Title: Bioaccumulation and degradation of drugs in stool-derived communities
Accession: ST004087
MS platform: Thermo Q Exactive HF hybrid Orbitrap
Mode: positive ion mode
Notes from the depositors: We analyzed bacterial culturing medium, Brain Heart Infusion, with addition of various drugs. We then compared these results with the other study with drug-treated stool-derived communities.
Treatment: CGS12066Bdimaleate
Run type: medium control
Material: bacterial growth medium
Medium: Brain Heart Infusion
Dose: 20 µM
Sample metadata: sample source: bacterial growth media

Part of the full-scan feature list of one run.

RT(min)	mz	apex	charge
0.42	179.154	2.8e6	-
0.42	110.522	2.5e6	-
0.42	181.988	2.4e6	-
0.42	223.988	2.2e6	-
0.42	368.127	2.2e6	-
0.42	393.122	2.2e6	-
0.42	354.111	2.1e6	-
0.42	170.118	1.9e6	-
0.42	184.133	1.9e6	-
0.42	95.061	1.9e6	-
0.42	356.254	1.8e6	-
0.42	138.055	1.8e6	-
0.42	196.133	1.8e6	-
0.42	195.149	1.7e6	-
0.42	422.348	1.6e6	-
0.42	242.284	1.6e6	-
0.42	369.109	1.6e6	-
0.42	168.102	1.6e6	-
0.42	182.118	1.6e6	-
0.42	253.155	1.5e6	-
0.42	267.171	1.5e6	-
0.42	102.092	1.5e6	-
0.42	230.118	1.4e6	-
0.42	140.071	1.4e6	-
0.42	194.118	1.4e6	-
0.42	166.123	1.3e6	-
0.42	218.118	1.3e6	-
0.42	136.076	1.3e6	-
0.42	169.977	1.2e6	-
0.42	219.113	1.1e6	-
0.42	215.118	1.1e6	-
0.42	301.176	1.1e6	-
0.42	202.144	1.1e6	-
0.42	350.100	1.0e6	-
0.42	112.018	1.0e6	-
0.42	219.174	9.9e5	-
0.42	315.192	9.4e5	-
0.42	89.060	9.1e5	-
0.42	243.149	9.0e5	-
0.42	191.118	8.6e5	-
0.42	193.097	8.4e5	-
0.42	201.102	8.2e5	-
0.42	148.076	8.0e5	-
0.42	221.129	7.9e5	-
0.42	343.223	7.9e5	-
0.42	208.097	7.8e5	-
0.42	242.139	7.5e5	-
0.42	200.107	7.0e5	-
0.42	224.128	6.7e5	-
0.42	174.091	6.7e5	-
0.42	186.149	6.7e5	-
0.42	97.065	6.7e5	-
0.42	186.091	6.7e5	-
0.42	235.087	6.7e5	-
0.42	308.197	6.5e5	-
0.42	235.108	6.4e5	-
0.42	246.113	6.2e5	-
0.42	240.123	5.9e5	-
0.42	168.066	5.8e5	-
0.42	98.014	5.6e5	-
0.42	230.175	5.6e5	-
0.42	154.123	5.5e5	-
0.42	320.171	5.2e5	-
0.42	162.091	5.1e5	-
0.42	250.155	5.0e5	-
0.42	115.076	4.9e5	-
0.42	194.081	4.6e5	-
0.42	214.143	4.2e5	-
0.42	134.060	4.0e5	-
0.42	216.102	4.0e5	-
0.42	128.107	3.7e5	-
0.42	196.048	3.7e5	-
0.42	106.050	3.7e5	-
0.43	231.113	4.1e6	1
0.43	213.160	4.0e6	-
0.43	210.113	3.4e6	-
0.43	116.144	3.1e6	-
0.43	118.065	2.7e6	-
0.43	207.113	2.5e6	-
0.43	326.920	2.4e6	-
0.43	359.819	2.3e6	-
0.43	178.086	2.2e6	-
0.43	261.160	2.1e6	1
0.43	274.274	2.1e6	-
0.43	224.012	2.1e6	-
0.43	179.118	2.0e6	-
0.43	252.074	2.0e6	-
0.43	193.134	1.9e6	-
0.43	166.098	1.9e6	-
0.43	453.308	1.8e6	-
0.43	301.212	1.8e6	-
0.43	342.181	1.8e6	-
0.43	285.894	1.7e6	-
0.43	433.819	1.7e6	-
0.43	120.045	1.7e6	-
0.43	317.207	1.5e6	-
0.43	196.097	1.4e6	-
0.43	65.006	1.4e6	-
0.43	97.515	1.3e6	-
0.43	130.159	1.3e6	-
0.43	246.862	1.3e6	-
0.43	209.129	1.3e6	-
0.43	241.097	1.3e6	-
0.43	354.239	1.2e6	-
0.43	223.144	1.2e6	-
0.43	311.069	1.2e6	-
0.43	332.911	1.1e6	-
0.43	83.786	1.1e6	-
0.43	247.144	1.0e6	-
0.43	349.127	1.0e6	-
0.43	418.234	1.0e6	-
0.43	192.102	9.3e5	-
0.43	327.918	9.3e5	-
0.43	190.086	9.2e5	-
0.43	122.060	9.1e5	-
0.43	88.076	8.6e5	-
0.43	405.825	8.6e5	-
0.43	271.202	8.5e5	-
0.43	83.061	8.3e5	-
0.43	170.081	7.8e5	-
0.43	83.787	7.7e5	-
0.43	173.092	7.6e5	-
0.43	212.142	7.5e5	-
0.43	176.071	7.5e5	-
0.43	361.085	7.5e5	-
0.43	340.223	7.5e5	-
0.43	208.133	7.3e5	-
0.43	364.798	7.2e5	-
0.43	283.166	7.2e5	-
0.43	169.134	7.1e5	-
0.43	237.124	7.1e5	-
0.43	177.102	6.7e5	-
0.43	160.097	6.7e5	-
0.43	239.139	6.6e5	-
0.43	252.171	6.6e5	-
0.43	236.139	6.5e5	-
0.43	175.087	6.4e5	-
0.43	384.213	6.4e5	-
0.43	109.522	6.1e5	-
0.43	505.749	6.1e5	-
0.43	107.518	5.8e5	-
0.43	257.129	5.6e5	-
0.43	233.129	5.4e5	-
0.43	234.113	5.3e5	-
0.43	183.985	5.3e5	-
0.43	225.160	5.3e5	-
0.43	179.082	5.3e5	-
0.43	127.039	5.1e5	-
0.43	241.118	5.0e5	-
0.43	286.892	4.9e5	-
0.43	163.087	4.7e5	-
0.43	161.071	4.5e5	-
0.43	192.138	4.4e5	-
0.43	205.097	4.3e5	-
0.43	204.102	4.2e5	-
0.43	487.292	4.1e5	-
0.43	200.165	4.0e5	-
0.43	95.086	3.8e5	-
0.43	347.069	3.6e5	-
0.43	206.118	3.6e5	-
0.43	80.050	3.5e5	-
0.43	386.080	3.1e6	1
0.43	287.197	1.9e6	-
0.43	158.081	1.7e6	-
0.43	532.010	1.2e6	-
0.43	61.281	7.9e5	-
0.43	427.107	7.4e5	-
0.43	146.081	7.3e5	-
0.43	336.085	5.9e5	-
0.43	61.282	5.4e5	-
0.43	189.102	5.0e5	-
0.43	124.039	4.8e5	-
0.43	92.037	4.5e5	-
0.44	284.140	4.7e6	-
0.44	183.113	3.8e6	-
0.44	151.087	2.1e6	-
0.44	370.052	2.0e6	1
0.44	311.197	1.1e6	-
0.44	379.106	1.1e6	-
0.44	130.086	1.1e6	-
0.44	199.189	1.0e6	-
0.44	186.113	8.8e5	-
0.44	160.076	6.6e5	-
0.44	107.053	6.3e5	-
0.44	358.176	6.1e5	-
0.44	215.139	6.1e5	-
0.44	91.022	5.7e5	-
0.44	306.122	5.7e5	-
0.44	326.047	5.6e5	-
0.44	107.033	5.0e5	-
0.44	384.064	4.8e5	-
0.44	130.065	4.3e5	-
0.44	169.061	4.2e5	-
0.44	327.030	4.0e5	-
0.45	133.076	1.6e6	-
0.45	61.040	1.1e6	-
0.45	300.171	9.4e5	-
0.45	192.113	9.3e5	-
0.45	120.066	6.3e5	-
0.45	126.055	5.3e5	-
0.45	267.111	4.0e5	-
0.45	515.982	3.7e5	-
0.45	280.127	3.6e5	-
0.45	187.108	3.6e5	-
0.45	220.145	2.9e6	1
0.45	90.055	2.8e6	-
0.45	124.076	2.2e6	-
0.45	108.081	1.8e6	-
0.45	188.074	1.4e6	-
0.45	188.093	1.2e6	-
0.45	268.051	7.0e5	-
0.45	104.071	6.9e5	-
0.45	318.887	4.8e5	-
0.45	174.076	4.7e5	-
0.45	410.171	3.7e5	-
0.46	281.022	3.0e6	1
0.46	128.071	2.5e6	1
0.46	239.995	2.5e6	-
0.46	385.926	1.8e6	1
0.46	140.107	1.1e6	-
0.46	201.991	8.4e5	-
0.46	198.124	8.1e5	-
0.46	286.155	6.3e5	-
0.46	427.062	5.4e5	-
0.46	360.023	4.1e5	-
0.47	233.103	1.5e6	-
0.47	147.092	5.2e5	-
0.47	105.954	4.3e5	-
0.47	158.154	4.2e5	-
0.47	255.076	2.3e6	-
0.47	201.123	9.9e5	-
0.47	367.107	3.8e5	-
0.47	147.984	3.7e5	-
0.48	317.207	9.4e5	-
0.48	228.123	8.7e5	-
0.48	276.123	4.0e5	-
0.48	379.963	3.7e5	-
0.49	327.191	1.1e6	-
0.49	315.191	1.0e6	-
0.49	230.175	7.2e5	-
0.49	239.011	4.5e5	-
0.49	301.176	1.7e6	1
0.49	216.159	8.6e5	-
0.49	442.984	5.8e5	-
0.49	156.066	4.9e5	-
0.49	342.931	4.7e5	-
0.50	197.001	4.3e6	-
0.50	155.974	1.6e6	-
0.50	303.043	1.0e6	-
0.50	199.001	9.9e5	-
0.50	173.985	5.6e5	-
0.50	407.946	4.6e5	-
0.50	262.108	4.1e5	-
0.50	338.342	4.0e5	-
0.51	253.155	1.2e6	-
0.51	89.507	1.1e6	-
0.51	340.223	8.6e5	-
0.51	264.160	7.8e5	-
0.51	214.144	3.7e5	-
0.51	164.071	2.9e6	1
0.51	111.021	1.7e6	-
0.51	215.085	1.1e6	-
0.51	287.160	7.8e5	-
0.51	297.053	7.1e5	-
0.51	74.061	4.1e5	-
0.52	197.173	2.5e6	1
0.52	144.102	2.1e6	-
0.52	206.129	8.3e5	-
0.52	126.092	7.9e5	-
0.52	214.107	7.2e5	-
0.52	167.090	3.5e5	-
0.52	258.134	3.3e5	-
0.53	162.066	4.6e6	1
0.53	356.255	3.8e6	1
0.53	124.087	3.6e6	-
0.53	271.202	2.2e6	1
0.53	326.080	2.1e6	1
0.53	121.076	2.1e6	-
0.53	275.139	1.6e6	-
0.53	231.117	1.5e6	-
0.53	239.139	1.5e6	-
0.53	172.097	1.3e6	-
0.53	166.098	1.3e6	-
0.53	398.229	1.3e6	-
0.53	120.081	1.2e6	-
0.53	194.129	1.2e6	-
0.53	158.118	1.0e6	-
0.53	291.171	1.0e6	-
0.53	110.522	8.8e5	-
0.53	390.239	8.7e5	-
0.53	289.176	8.6e5	-
0.53	326.208	8.3e5	-
0.53	211.108	7.8e5	-
0.53	226.108	7.8e5	-
0.53	324.192	6.2e5	-
0.53	150.058	6.1e5	-
0.53	303.010	4.8e5	-
0.53	313.176	4.2e5	-
0.53	188.128	2.2e6	-
0.53	285.144	2.1e6	1
0.53	185.129	1.9e6	1
0.53	112.076	1.8e6	-
0.53	236.128	1.7e6	-
0.53	98.060	1.2e6	-
0.53	310.049	8.9e5	-
0.53	312.064	8.9e5	-
0.53	475.259	8.0e5	-
0.53	343.223	7.6e5	-
0.53	265.155	7.5e5	-
0.53	212.128	6.9e5	-
0.53	273.145	6.6e5	-
0.53	305.186	5.1e5	-
0.53	251.139	4.8e5	-
0.54	169.097	3.1e6	-
0.54	227.011	1.4e6	-
0.54	171.113	1.1e6	-
0.54	300.135	8.9e5	-
0.54	279.170	7.0e5	-
0.54	116.082	7.0e5	-
0.54	321.181	5.0e5	-
0.54	393.202	4.0e5	-
0.54	468.157	3.7e5	-
0.54	222.113	3.5e5	-
0.55	361.048	4.1e6	1
0.55	169.061	2.5e6	-
0.55	301.212	2.3e6	-
0.55	167.082	2.2e6	-
0.55	152.034	2.1e6	-
0.55	80.022	1.9e6	-
0.55	452.183	1.8e6	-
0.55	243.171	1.4e6	-
0.55	342.239	1.3e6	-
0.55	199.144	1.2e6	-
0.55	398.265	1.1e6	-
0.55	357.895	9.7e5	-
0.55	258.145	9.3e5	-
0.55	223.108	7.2e5	-
0.55	233.988	6.7e5	-
0.55	410.229	6.4e5	-
0.55	402.075	6.4e5	-
0.55	256.175	6.3e5	-
0.55	267.134	5.8e5	-
0.55	300.202	5.7e5	-
0.55	429.271	5.5e5	-
0.55	180.113	5.3e5	-
0.55	213.124	4.8e5	-
0.55	360.181	4.8e5	-
0.55	289.158	4.8e5	-
0.55	285.124	4.6e5	-
0.55	437.276	4.3e5	-
0.55	241.118	4.2e5	-
0.55	344.228	4.2e5	-
0.55	136.062	3.8e5	-
0.55	141.102	3.7e5	-
0.55	271.108	3.6e5	-
0.55	117.006	3.9e6	-
0.55	128.514	3.9e6	-
0.55	217.977	2.9e6	-
0.55	175.983	2.1e6	-
0.55	431.054	1.7e6	-
0.55	406.195	1.2e6	-
0.55	176.951	1.0e6	-
0.55	379.187	8.5e5	-
0.55	264.123	6.9e5	-
0.55	259.165	6.7e5	-
0.55	277.155	4.4e5	-
0.55	224.092	4.0e5	-
0.55	401.192	3.5e5	-
0.55	255.171	3.4e5	-
0.56	147.008	3.6e6	-
0.56	319.187	3.2e6	-
0.56	439.291	9.6e5	-
0.56	232.064	9.1e5	-
0.56	126.494	4.6e6	-
0.56	135.500	4.1e6	-
0.56	289.978	3.0e6	-
0.56	158.064	2.3e6	-
0.56	453.308	2.3e6	-
0.56	324.877	2.1e6	-
0.56	248.952	1.9e6	-
0.56	212.092	1.8e6	-
0.56	204.962	1.6e6	-
0.56	184.097	1.3e6	-
0.56	308.134	1.1e6	-
0.56	275.160	8.9e5	-
0.56	225.124	8.8e5	-
0.57	178.090	4.6e6	-
0.57	97.040	2.5e6	-
0.57	273.181	2.5e6	-
0.57	230.139	2.1e6	-
0.57	255.963	2.1e6	-
0.57	365.903	2.1e6	-
0.57	274.184	1.4e6	-
0.58	62.019	3.7e6	-
0.58	65.994	2.9e6	-
0.58	143.990	1.9e6	-
0.58	228.965	1.7e6	-
0.58	260.956	1.5e6	-
0.60	145.986	4.1e6	-
0.60	165.501	2.7e6	-
